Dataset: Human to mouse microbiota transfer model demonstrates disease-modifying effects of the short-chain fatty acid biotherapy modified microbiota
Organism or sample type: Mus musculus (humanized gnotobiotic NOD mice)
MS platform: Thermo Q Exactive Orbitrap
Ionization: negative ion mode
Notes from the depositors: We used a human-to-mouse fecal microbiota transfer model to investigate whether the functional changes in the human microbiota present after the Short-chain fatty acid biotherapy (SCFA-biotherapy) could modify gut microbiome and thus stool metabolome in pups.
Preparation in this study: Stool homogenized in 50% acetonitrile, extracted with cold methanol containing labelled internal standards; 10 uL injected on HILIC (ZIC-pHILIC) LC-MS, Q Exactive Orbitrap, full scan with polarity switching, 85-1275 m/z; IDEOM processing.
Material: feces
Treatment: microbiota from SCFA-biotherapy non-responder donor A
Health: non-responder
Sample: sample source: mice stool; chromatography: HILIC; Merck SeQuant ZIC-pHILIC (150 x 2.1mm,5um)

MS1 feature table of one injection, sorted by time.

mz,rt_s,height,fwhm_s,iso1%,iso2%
324.0929,883,3.2e5,21,-,-
416.1188,884,2.7e5,27,-,-
279.0174,884,2.6e5,24,-,-
191.0194,885,2.1e6,20,10,-
204.0509,885,1.1e6,27,-,-
222.9914,885,8.0e5,15,-,-
299.0404,885,4.7e5,19,-,-
394.1725,885,3.7e5,16,-,-
315.1305,885,2.1e6,19,16,6
244.0821,885,5.5e5,20,-,-
325.0346,885,3.9e5,16,-,-
257.0775,885,3.8e5,63,-,-
225.0401,885,2.8e5,30,-,-
293.0327,885,2.3e5,11,-,-
215.0556,886,2.6e6,24,-,-
90.9711,886,1.2e6,38,-,-
259.0819,886,7.1e5,20,-,-
173.0565,886,5.7e5,19,-,-
153.0554,886,2.6e5,23,-,-
231.0509,887,4.8e5,129,-,-
312.1196,887,3.2e5,18,-,-
288.0811,887,2.8e5,18,-,-
317.0863,887,2.4e5,24,-,-
146.0615,888,4.9e5,5,-,-
245.0774,888,4.5e5,14,-,-
92.0473,888,3.8e5,16,-,-
271.0570,889,1.5e6,19,11,-
326.1089,889,1.5e6,32,22,-
272.1248,889,5.0e5,19,-,-
225.0611,889,2.8e5,31,-,-
319.0658,889,2.7e5,15,-,-
287.0342,889,2.2e5,16,-,-
234.0615,890,1.9e6,22,10,-
88.0402,890,1.8e6,15,-,-
182.0457,890,7.6e5,22,-,-
146.0362,890,6.5e5,17,-,-
280.0926,890,5.4e5,21,-,-
270.1093,890,4.9e5,19,-,-
209.0452,890,3.5e5,30,-,-
249.0508,890,3.0e5,21,-,-
291.1196,890,2.7e5,40,-,-
445.1563,890,2.6e5,37,-,-
190.0717,890,2.2e5,48,-,-
340.1246,890,2.2e5,30,-,-
204.0875,890,2.0e5,26,-,-
244.0456,891,1.3e6,25,-,-
186.0258,891,5.6e5,20,-,-
300.0483,891,5.0e5,15,-,-
243.0176,891,4.5e5,56,-,-
184.0612,891,4.2e5,25,-,-
329.1100,891,3.9e5,17,-,-
150.5245,891,2.6e5,12,-,-
361.1239,891,2.6e5,50,-,-
152.0594,892,2.4e6,18,-,-
287.0767,892,2.0e6,42,-,-
232.0457,892,1.9e6,19,12,-
130.0507,892,1.7e6,23,-,-
202.0031,892,7.9e5,19,-,-
323.7242,892,2.9e5,15,50,-
257.1251,892,2.7e5,16,-,-
330.0981,892,2.2e5,26,-,-
488.1607,892,2.1e5,12,-,-
310.0568,892,2.0e5,14,-,-
102.0558,893,1.5e6,18,-,-
315.0815,893,9.3e5,12,-,-
415.1828,893,8.2e5,42,-,-
335.1455,893,4.9e5,20,-,-
147.0430,893,4.4e5,22,-,-
307.0520,893,3.4e5,13,-,-
297.1451,893,3.2e5,14,-,-
110.0245,893,2.7e5,26,-,-
458.1486,893,2.1e5,16,-,-
246.0614,894,1.6e6,28,11,-
150.0227,894,1.4e6,20,-,-
224.0672,894,1.4e6,20,-,-
273.0610,894,1.2e6,66,-,-
348.0914,894,8.4e5,32,-,-
184.0013,894,5.1e5,16,-,-
181.0139,894,4.2e5,25,-,-
129.0385,894,3.3e5,20,-,-
300.0842,894,3.2e5,20,-,-
384.0951,894,2.6e5,23,-,-
279.0718,894,2.5e5,58,-,-
301.0528,895,8.1e5,20,-,-
228.0511,895,5.9e5,44,-,-
276.0719,895,5.3e5,48,-,-
178.0434,895,4.8e5,32,-,-
169.0308,895,3.5e5,12,-,-
248.0228,895,2.5e5,33,-,-
435.1120,895,2.4e5,33,-,-
303.0713,896,8.6e5,43,-,-
355.1501,896,4.8e5,15,-,-
241.0020,896,2.8e5,19,-,-
280.0485,896,2.6e5,28,-,-
529.1871,896,2.3e5,13,-,-
290.0453,896,5.0e5,27,-,-
250.9863,897,2.8e5,22,-,-
236.0230,897,2.5e5,16,-,-
131.0347,898,1.7e6,45,-,-
290.0872,898,8.3e5,31,-,-
